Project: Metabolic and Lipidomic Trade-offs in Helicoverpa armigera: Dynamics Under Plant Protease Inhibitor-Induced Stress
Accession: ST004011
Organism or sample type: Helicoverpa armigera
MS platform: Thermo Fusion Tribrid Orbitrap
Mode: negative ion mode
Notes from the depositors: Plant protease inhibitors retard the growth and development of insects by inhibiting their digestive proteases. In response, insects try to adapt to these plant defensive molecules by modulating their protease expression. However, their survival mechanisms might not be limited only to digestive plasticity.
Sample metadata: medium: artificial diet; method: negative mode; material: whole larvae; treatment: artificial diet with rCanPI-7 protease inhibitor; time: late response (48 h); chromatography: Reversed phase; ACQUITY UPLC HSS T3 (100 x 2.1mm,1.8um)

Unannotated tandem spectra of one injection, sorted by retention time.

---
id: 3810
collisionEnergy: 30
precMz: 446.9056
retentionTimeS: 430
mz: [242.9436, 174.9560, 146.9607]
intensity: [108, 1000, 37]

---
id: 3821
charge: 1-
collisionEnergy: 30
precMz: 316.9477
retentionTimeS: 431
mz: [112.9854]
intensity: [1000]

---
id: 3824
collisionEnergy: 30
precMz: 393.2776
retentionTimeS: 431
mz: [203.1947, 200.4770, 193.5766, 173.4931, 173.4838, 152.7112, 138.5410, 94.3472]
intensity: [258, 274, 274, 646, 1000, 268, 260, 270]

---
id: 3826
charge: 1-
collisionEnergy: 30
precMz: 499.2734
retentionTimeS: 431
mz: [499.2733, 469.7748, 440.1096, 409.2285, 344.1079, 283.2641, 278.2070, 240.7863, 226.9658, 208.1416, 158.9782, 134.1796, 110.0980]
intensity: [1000, 33, 36, 39, 35, 715, 31, 40, 48, 31, 110, 31, 30]

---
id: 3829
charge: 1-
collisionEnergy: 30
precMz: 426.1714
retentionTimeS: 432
mz: [381.1738, 337.1845, 255.9118, 191.9441, 172.9779, 144.9233, 116.9286, 100.9335, 99.9256]
intensity: [720, 97, 72, 57, 63, 172, 408, 1000, 627]

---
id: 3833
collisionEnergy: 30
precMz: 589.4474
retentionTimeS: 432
mz: [589.4479, 571.4341, 472.3966, 311.2224, 293.2129, 277.2172, 275.9070, 271.7032, 255.7827, 253.9792, 248.9603, 206.8983, 197.0117, 180.9729, 112.9855, 97.0130]
intensity: [485, 60, 45, 100, 83, 64, 44, 51, 44, 43, 347, 44, 45, 258, 1000, 41]

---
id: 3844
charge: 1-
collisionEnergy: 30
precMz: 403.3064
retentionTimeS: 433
mz: [331.1277, 316.8903, 231.9237, 174.8310, 156.9805, 154.9324, 112.9852, 108.0849, 108.0263]
intensity: [1000, 833, 816, 818, 812, 813, 691, 865, 706]

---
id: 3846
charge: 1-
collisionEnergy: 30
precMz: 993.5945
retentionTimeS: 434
mz: [933.1436, 824.7133, 737.8398, 567.4295, 449.2548, 408.1818, 395.2437, 349.2354, 277.1804, 221.1548, 177.0766, 148.9245, 131.0557, 78.9872]
intensity: [37, 44, 34, 38, 53, 39, 1000, 49, 44, 50, 43, 31, 38, 32]

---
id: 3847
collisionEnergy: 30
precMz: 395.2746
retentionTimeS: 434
mz: [363.1843, 356.8813, 278.9161, 277.1803, 239.0061, 146.9382, 144.8542, 105.8619, 102.9485, 77.0359]
intensity: [312, 252, 247, 590, 281, 1000, 251, 282, 317, 217]

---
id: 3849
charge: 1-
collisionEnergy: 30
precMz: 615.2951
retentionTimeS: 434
mz: [547.3083, 479.3200]
intensity: [49, 1000]

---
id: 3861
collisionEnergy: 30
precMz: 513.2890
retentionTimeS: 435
mz: [513.2891, 393.4280, 362.7344, 346.1362, 297.2798, 250.7982, 249.8119, 240.9276, 104.9536]
intensity: [1000, 48, 45, 51, 555, 42, 48, 46, 204]

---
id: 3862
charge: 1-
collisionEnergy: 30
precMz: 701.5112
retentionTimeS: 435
mz: [701.5119, 569.8954, 421.2723, 408.9497, 407.3533, 398.7306, 392.1424, 279.2340, 255.0223, 145.0620, 127.0513, 122.0696, 96.9229, 86.0190]
intensity: [1000, 158, 547, 162, 160, 128, 132, 271, 137, 378, 391, 121, 127, 116]

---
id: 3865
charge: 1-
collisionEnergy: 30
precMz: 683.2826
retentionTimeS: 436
mz: [547.3080, 479.3201]
intensity: [70, 1000]

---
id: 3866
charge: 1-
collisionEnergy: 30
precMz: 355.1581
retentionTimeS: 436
mz: [355.1591, 311.1690, 310.0040, 286.0508, 261.1445, 135.8583, 116.9280, 107.0309, 100.9335, 84.9382]
intensity: [424, 202, 156, 156, 154, 150, 1000, 155, 273, 161]

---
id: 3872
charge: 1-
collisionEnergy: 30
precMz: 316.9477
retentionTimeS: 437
mz: [112.9854]
intensity: [1000]

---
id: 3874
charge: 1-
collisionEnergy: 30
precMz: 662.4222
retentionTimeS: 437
mz: [585.4717, 457.8464, 381.1736, 380.8763, 377.8867, 278.1630, 233.1552, 117.9937, 116.9282, 90.8780]
intensity: [159, 121, 1000, 121, 126, 122, 123, 105, 133, 107]

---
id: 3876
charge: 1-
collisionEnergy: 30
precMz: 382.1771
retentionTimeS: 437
mz: [382.1761, 365.2292, 338.1863, 297.8853, 195.1684, 150.8482, 135.0379, 117.9283, 116.9284, 115.9779, 106.8553, 100.9334, 100.9258, 99.9254, 92.8824]
intensity: [1000, 167, 434, 187, 197, 167, 172, 677, 847, 148, 141, 268, 194, 396, 155]

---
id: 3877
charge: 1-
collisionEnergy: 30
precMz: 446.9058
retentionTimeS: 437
mz: [242.9435, 174.9559, 146.9608]
intensity: [87, 1000, 38]

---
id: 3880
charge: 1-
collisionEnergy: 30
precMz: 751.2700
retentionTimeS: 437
mz: [656.2349, 547.3068, 479.3203, 456.8265, 91.9733]
intensity: [38, 172, 1000, 33, 31]

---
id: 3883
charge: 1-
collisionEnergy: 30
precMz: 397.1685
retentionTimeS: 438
mz: [365.1786, 228.1441, 148.8345, 146.9233, 135.8938, 101.1197, 100.9331, 88.9289]
intensity: [1000, 92, 491, 214, 86, 99, 135, 85]

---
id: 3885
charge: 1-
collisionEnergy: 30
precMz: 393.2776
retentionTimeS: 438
mz: [349.1994, 338.8857, 321.1792, 237.9406, 178.8583, 162.8953, 142.8200, 117.8719]
intensity: [864, 831, 867, 799, 1000, 763, 811, 688]

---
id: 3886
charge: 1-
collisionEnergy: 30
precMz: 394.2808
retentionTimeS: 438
mz: [384.4589, 332.0324, 311.3803, 189.7982, 145.9418, 130.0876, 127.1598]
intensity: [631, 597, 534, 501, 768, 1000, 542]

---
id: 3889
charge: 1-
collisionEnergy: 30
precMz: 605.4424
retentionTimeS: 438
mz: [537.2805, 525.3177, 479.3205, 409.1897, 311.2231, 295.2281, 293.2123, 291.1968, 287.6973, 277.2170, 271.3340, 250.7359, 211.1338, 209.1179, 171.1025, 112.9852]
intensity: [183, 100, 398, 100, 214, 227, 1000, 181, 95, 200, 104, 88, 121, 161, 147, 251]

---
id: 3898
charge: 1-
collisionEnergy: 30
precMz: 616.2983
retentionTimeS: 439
mz: [480.3235, 479.3195, 474.5747, 407.4225, 281.2333, 273.0662, 235.9231, 218.9246, 171.9982, 109.9980]
intensity: [1000, 73, 50, 43, 40, 40, 55, 49, 40, 48]

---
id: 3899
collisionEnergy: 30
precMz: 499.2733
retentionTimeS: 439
mz: [499.2739, 481.5685, 352.1130, 345.2453, 316.8087, 283.2645, 222.1783, 158.9783, 148.9203, 148.8585, 148.8472, 148.8416, 148.8359, 148.8286, 148.8232, 148.8175, 148.8117, 142.1184]
intensity: [1000, 135, 131, 146, 144, 960, 127, 396, 145, 151, 203, 299, 517, 378, 261, 264, 225, 146]

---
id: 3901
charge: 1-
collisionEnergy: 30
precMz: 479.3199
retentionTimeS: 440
mz: [479.3202, 96.9600]
intensity: [1000, 132]

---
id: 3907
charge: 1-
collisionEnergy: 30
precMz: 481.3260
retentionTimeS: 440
mz: [481.3222, 420.0838, 409.3116, 235.1349, 123.0216, 98.9554, 96.9601]
intensity: [1000, 17, 100, 16, 18, 68, 85]

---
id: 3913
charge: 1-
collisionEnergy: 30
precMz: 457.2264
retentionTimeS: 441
mz: [392.0843, 358.7380, 261.2441, 221.7950, 172.9545, 100.9335, 100.0906, 99.9255, 94.8793, 78.9443]
intensity: [43, 50, 44, 50, 51, 1000, 42, 80, 38, 42]

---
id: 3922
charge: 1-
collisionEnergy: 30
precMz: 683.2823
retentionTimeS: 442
mz: [547.3069, 479.3200, 479.2799, 462.4836, 325.1420, 238.1948]
intensity: [90, 1000, 40, 33, 31, 34]

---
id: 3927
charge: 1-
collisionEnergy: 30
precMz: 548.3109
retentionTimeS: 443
mz: [480.3235, 418.3549, 304.7653, 198.8641, 98.0172, 96.9597]
intensity: [1000, 39, 36, 37, 33, 44]

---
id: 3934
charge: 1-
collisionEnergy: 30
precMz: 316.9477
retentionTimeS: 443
mz: [112.9854]
intensity: [1000]

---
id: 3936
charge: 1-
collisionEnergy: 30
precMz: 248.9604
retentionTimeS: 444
mz: [173.4924, 173.4832, 112.9855]
intensity: [71, 37, 1000]

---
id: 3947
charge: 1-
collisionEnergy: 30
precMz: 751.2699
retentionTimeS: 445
mz: [579.4977, 566.1946, 547.3085, 479.3200, 390.0832, 199.1134, 175.0804, 148.8313, 148.8196]
intensity: [67, 55, 178, 1000, 61, 47, 64, 258, 116]

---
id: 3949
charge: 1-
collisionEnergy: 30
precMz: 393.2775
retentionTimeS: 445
mz: [287.0876, 282.7075, 268.1971, 267.7280, 227.7901, 163.9701, 154.9293, 126.0890]
intensity: [831, 875, 1000, 829, 824, 840, 797, 855]

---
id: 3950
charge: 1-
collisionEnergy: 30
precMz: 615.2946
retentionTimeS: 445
mz: [547.3069, 479.3200]
intensity: [44, 1000]

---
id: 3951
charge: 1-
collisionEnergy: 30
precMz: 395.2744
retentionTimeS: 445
mz: [377.1549, 297.8800, 190.9276, 174.9563, 146.9383, 144.0119]
intensity: [686, 559, 688, 416, 1000, 426]

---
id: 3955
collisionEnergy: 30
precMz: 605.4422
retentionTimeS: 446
mz: [479.3200, 445.6835, 311.2221, 300.2271, 295.2281, 293.2122, 291.1962, 211.1333, 171.1025, 112.9852]
intensity: [405, 116, 188, 100, 172, 1000, 212, 100, 140, 259]

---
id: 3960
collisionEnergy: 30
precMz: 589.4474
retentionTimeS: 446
mz: [589.4486, 546.9013, 311.2232, 309.2085, 295.2275, 293.2129, 279.2335, 277.2181, 248.9603, 218.7503, 180.9731, 112.9855, 112.0696, 78.0333]
intensity: [198, 38, 104, 57, 51, 41, 60, 51, 307, 40, 244, 1000, 36, 38]

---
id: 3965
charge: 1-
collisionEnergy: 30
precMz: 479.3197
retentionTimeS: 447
mz: [479.3201, 96.9600]
intensity: [1000, 126]

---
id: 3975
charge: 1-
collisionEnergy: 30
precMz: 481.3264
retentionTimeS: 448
mz: [481.3218, 464.9841, 409.3113, 354.6947, 353.2441, 286.8918, 191.1728, 98.9555, 96.9596]
intensity: [1000, 22, 67, 26, 23, 22, 21, 72, 73]

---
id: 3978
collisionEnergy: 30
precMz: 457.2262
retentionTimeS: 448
mz: [314.2336, 270.9276, 189.8701, 153.0641, 100.9335, 99.9256, 83.1192]
intensity: [97, 91, 83, 87, 1000, 120, 84]

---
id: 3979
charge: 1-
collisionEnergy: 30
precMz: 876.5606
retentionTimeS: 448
mz: [768.6153, 502.2659, 442.7030, 315.6947, 293.2742, 291.1976, 281.2487, 209.1182, 166.8544, 148.8552, 148.8495, 148.8438, 148.8382, 148.8314, 148.8253, 148.8198, 106.0564, 81.0953]
intensity: [56, 66, 49, 59, 52, 113, 1000, 59, 53, 53, 67, 105, 83, 268, 91, 104, 52, 48]

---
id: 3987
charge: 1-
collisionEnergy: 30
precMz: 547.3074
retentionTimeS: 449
mz: [479.3201]
intensity: [1000]

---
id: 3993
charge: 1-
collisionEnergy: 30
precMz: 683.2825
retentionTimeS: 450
mz: [547.3089, 479.3199, 479.2808, 323.3209, 281.7814, 277.7684, 174.9555, 163.9299, 132.0980]
intensity: [92, 1000, 46, 34, 36, 33, 35, 33, 38]

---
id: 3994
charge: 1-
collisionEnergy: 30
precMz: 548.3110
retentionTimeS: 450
mz: [504.3728, 492.5063, 480.3233, 433.0187, 399.0213, 224.7872, 171.8598, 161.9306]
intensity: [48, 44, 1000, 48, 40, 41, 41, 44]

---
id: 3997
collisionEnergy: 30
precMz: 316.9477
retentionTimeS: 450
mz: [112.9854]
intensity: [1000]

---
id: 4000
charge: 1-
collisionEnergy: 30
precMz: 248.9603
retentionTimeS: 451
mz: [229.5258, 173.4889, 112.9855, 103.3167]
intensity: [32, 200, 1000, 34]

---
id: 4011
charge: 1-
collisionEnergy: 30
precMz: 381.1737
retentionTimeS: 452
mz: [381.1737, 353.7006, 335.2874, 160.9566, 154.9253, 154.8359, 148.8798, 148.8630, 148.8519, 148.8459, 148.8402, 148.8341, 148.8272, 148.8219, 148.8161, 148.8104, 116.9283, 100.9332]
intensity: [370, 194, 233, 219, 194, 181, 191, 265, 351, 368, 469, 979, 380, 374, 349, 199, 1000, 258]

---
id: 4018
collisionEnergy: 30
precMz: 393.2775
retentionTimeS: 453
mz: [378.4081, 294.1689, 78.0416, 76.0672]
intensity: [794, 767, 874, 1000]

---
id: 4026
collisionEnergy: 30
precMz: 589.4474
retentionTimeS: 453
mz: [589.4474, 566.2024, 427.3814, 311.2228, 301.2945, 295.2285, 293.2123, 291.1972, 279.2329, 277.2170, 248.9605, 248.9477, 180.9731, 164.0292, 112.9854]
intensity: [194, 45, 46, 112, 42, 79, 74, 49, 98, 94, 280, 44, 277, 40, 1000]

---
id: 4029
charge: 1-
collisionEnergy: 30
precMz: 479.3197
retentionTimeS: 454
mz: [479.3201, 96.9600]
intensity: [1000, 134]

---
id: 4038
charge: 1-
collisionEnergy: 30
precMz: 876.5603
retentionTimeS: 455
mz: [864.6197, 860.7100, 404.3299, 394.9542, 369.6642, 349.6835, 325.1195, 291.1967, 281.2486, 235.8964, 224.0699, 132.0569]
intensity: [95, 95, 108, 88, 89, 98, 87, 159, 1000, 84, 84, 76]

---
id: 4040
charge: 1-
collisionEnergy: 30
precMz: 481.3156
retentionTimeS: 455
mz: [440.0093, 409.3120, 344.8284, 331.3258, 328.2812, 303.8367, 296.2701, 263.7600, 98.9555, 96.9597, 96.0792]
intensity: [713, 960, 622, 604, 546, 582, 796, 679, 1000, 841, 592]

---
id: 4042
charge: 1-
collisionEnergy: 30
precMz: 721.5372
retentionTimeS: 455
mz: [721.5361, 696.6402, 654.8353, 583.5735, 439.2823, 393.0347, 287.2437, 281.2484, 245.0359, 181.8331, 177.1694, 145.0614, 127.0510]
intensity: [1000, 217, 226, 224, 666, 227, 217, 407, 222, 214, 188, 281, 505]

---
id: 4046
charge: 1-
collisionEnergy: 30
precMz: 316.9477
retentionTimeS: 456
mz: [112.9854]
intensity: [1000]

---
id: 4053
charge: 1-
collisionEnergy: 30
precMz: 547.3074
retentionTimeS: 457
mz: [479.3202]
intensity: [1000]

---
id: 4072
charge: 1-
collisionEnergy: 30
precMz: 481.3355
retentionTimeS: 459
mz: [481.3356, 409.3097, 393.2616, 105.9757, 98.9556, 96.9598, 79.0594]
intensity: [1000, 46, 22, 23, 54, 50, 20]

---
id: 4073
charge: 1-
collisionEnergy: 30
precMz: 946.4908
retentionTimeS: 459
mz: [946.4937, 928.7556, 847.5079, 654.9087, 621.3099, 592.2159, 591.2124, 478.3171, 409.7792, 336.3605, 279.2332, 152.9958, 98.8668]
intensity: [512, 134, 126, 119, 132, 344, 315, 141, 141, 133, 310, 1000, 116]

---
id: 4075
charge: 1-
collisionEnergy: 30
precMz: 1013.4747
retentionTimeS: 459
mz: [945.4861, 693.9639, 653.5091, 591.2096, 427.1088, 390.9974, 310.0459, 152.9960, 148.8556, 148.8493, 148.8433, 148.8376, 148.8303, 148.8243, 148.8183, 148.8123, 102.0058, 90.9238]
intensity: [1000, 193, 196, 896, 212, 177, 172, 930, 253, 316, 302, 396, 795, 273, 282, 227, 152, 166]

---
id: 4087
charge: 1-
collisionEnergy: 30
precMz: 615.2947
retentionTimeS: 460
mz: [496.4278, 479.3201, 422.2205, 260.7560, 209.0298, 161.1436, 143.9868]
intensity: [87, 1000, 73, 75, 64, 71, 70]

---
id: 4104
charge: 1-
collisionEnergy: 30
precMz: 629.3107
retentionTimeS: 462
mz: [561.3240, 493.3357]
intensity: [49, 1000]

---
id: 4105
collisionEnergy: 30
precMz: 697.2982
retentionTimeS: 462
mz: [561.3229, 493.3358]
intensity: [64, 1000]

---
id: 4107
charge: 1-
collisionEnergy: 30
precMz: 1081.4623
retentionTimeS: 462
mz: [945.4871, 591.2103, 521.7443, 330.9556, 152.9956, 148.8353, 109.9202]
intensity: [727, 482, 203, 211, 456, 1000, 174]

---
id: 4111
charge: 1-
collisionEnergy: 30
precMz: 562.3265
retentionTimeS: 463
mz: [494.3390, 96.9599]
intensity: [1000, 34]

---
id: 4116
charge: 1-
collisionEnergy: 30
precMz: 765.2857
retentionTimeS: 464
mz: [561.3231, 493.3357]
intensity: [187, 1000]

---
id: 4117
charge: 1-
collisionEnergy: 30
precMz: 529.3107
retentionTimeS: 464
mz: [529.3068, 449.3549, 313.3019, 312.2990, 311.2956, 311.2745, 81.9528, 79.9570]
intensity: [1000, 11, 117, 100, 283, 9, 12, 15]

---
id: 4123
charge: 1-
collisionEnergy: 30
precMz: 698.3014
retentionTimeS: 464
mz: [562.3275, 494.3807, 494.3392, 493.3359, 148.8528, 148.8455, 148.8383, 148.8300, 148.8229, 148.8156]
intensity: [63, 36, 1000, 151, 38, 49, 51, 83, 42, 33]

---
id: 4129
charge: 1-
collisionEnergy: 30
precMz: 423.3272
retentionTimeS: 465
mz: [423.3268, 205.1597]
intensity: [1000, 297]

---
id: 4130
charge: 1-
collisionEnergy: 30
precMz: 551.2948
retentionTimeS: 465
mz: [551.2944, 493.3357, 96.9598]
intensity: [167, 1000, 37]

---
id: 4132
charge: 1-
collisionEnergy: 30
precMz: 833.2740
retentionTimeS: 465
mz: [607.3628, 561.3232, 493.3361, 112.9851]
intensity: [32, 269, 1000, 64]

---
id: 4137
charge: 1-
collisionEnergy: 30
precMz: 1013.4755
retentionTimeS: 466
mz: [979.1494, 945.4907, 828.5621, 782.3879, 728.0426, 591.2111, 489.2647, 480.0855, 439.7183, 430.3187, 152.9955, 132.1065, 127.8999]
intensity: [206, 427, 185, 195, 181, 654, 175, 172, 173, 171, 1000, 194, 154]

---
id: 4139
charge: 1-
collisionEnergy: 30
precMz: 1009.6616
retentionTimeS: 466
mz: [1009.6604, 690.8037, 675.6492, 592.3516, 493.3360, 493.2955, 410.6727, 236.1948, 199.7890, 148.8609, 148.8540, 148.8467, 148.8397, 148.8317, 148.8244, 148.8171, 148.8098, 95.8995]
intensity: [434, 49, 54, 59, 1000, 51, 53, 44, 50, 57, 90, 128, 120, 257, 123, 98, 76, 51]

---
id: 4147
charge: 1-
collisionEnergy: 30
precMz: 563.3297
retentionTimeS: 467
mz: [495.3379, 494.3405, 493.3351]
intensity: [1000, 35, 39]

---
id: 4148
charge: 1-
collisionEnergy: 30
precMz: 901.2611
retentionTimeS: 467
mz: [568.5253, 561.3241, 493.3361, 321.1960, 124.0570, 112.9856, 93.8680, 87.9104, 84.0412]
intensity: [70, 643, 1000, 64, 55, 122, 57, 50, 52]
